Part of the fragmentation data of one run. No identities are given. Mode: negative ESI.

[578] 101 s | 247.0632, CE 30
# m/z Int.
247.063 1000
203.143 127
187.109 97
187.041 662
173.104 277
145.097 80
131.081 142
115.019 88
96.968 528
78.957 65
75.964 60
62.888 61
53.948 70

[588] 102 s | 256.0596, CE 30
# m/z Int.
211.997 400
197.982 260
195.966 341
194.958 272
181.986 281
173.104 960
173.091 143
131.082 1000
124.006 715
119.034 98
115.927 273
106.039 235
99.932 103
95.023 185

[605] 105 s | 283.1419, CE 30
# m/z Int.
283.141 74
253.094 64
222.125 38
179.064 57
178.062 1000
154.061 115
134.071 360
134.027 53
132.056 45
107.060 36
104.034 21
95.023 36

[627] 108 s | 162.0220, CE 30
# m/z Int.
162.019 1000
132.979 181
119.049 203
118.028 190
116.070 240
113.023 188
101.023 308
89.023 263
85.028 419
75.007 199
73.028 778
71.012 521
70.028 187
59.012 738

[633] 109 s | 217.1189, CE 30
# m/z Int.
217.120 1000
202.027 71
199.108 295
195.004 73
187.108 260
170.974 70
146.081 392
145.097 646
143.070 99
132.010 93
129.054 73
126.055 69
88.039 525
74.023 96

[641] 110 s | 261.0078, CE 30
# m/z Int.
261.009 1000
181.051 747
137.060 865
125.930 108
98.884 93
82.114 100

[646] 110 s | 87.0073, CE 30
# m/z Int.
87.007 1000
80.984 15
71.387 15
69.276 15
59.535 15
59.012 93
52.886 14

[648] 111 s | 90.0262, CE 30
# m/z Int.
90.026 1000
87.007 205
71.012 272
59.012 62

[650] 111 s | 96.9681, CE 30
# m/z Int.
96.968 220
78.958 1000

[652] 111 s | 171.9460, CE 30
# m/z Int.
171.946 524
156.077 39
154.947 163
142.998 45
131.081 1000
130.086 76
128.071 66
128.016 59
116.919 47
115.919 516
100.076 66
99.924 248
86.059 45
74.023 40

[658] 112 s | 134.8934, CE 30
# m/z Int.
134.894 1000
107.035 23
92.024 617
75.007 50
65.013 15

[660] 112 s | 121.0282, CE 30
# m/z Int.
121.028 1000
113.886 9
94.028 312
66.033 18
65.997 7

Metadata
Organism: Mus musculus
Acquired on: Thermo Q Exactive Orbitrap
Strain: C57BL/6
Material: kidney
Time: day 21 after surgery
Treatment: sham surgery
Method: negative mode
Study: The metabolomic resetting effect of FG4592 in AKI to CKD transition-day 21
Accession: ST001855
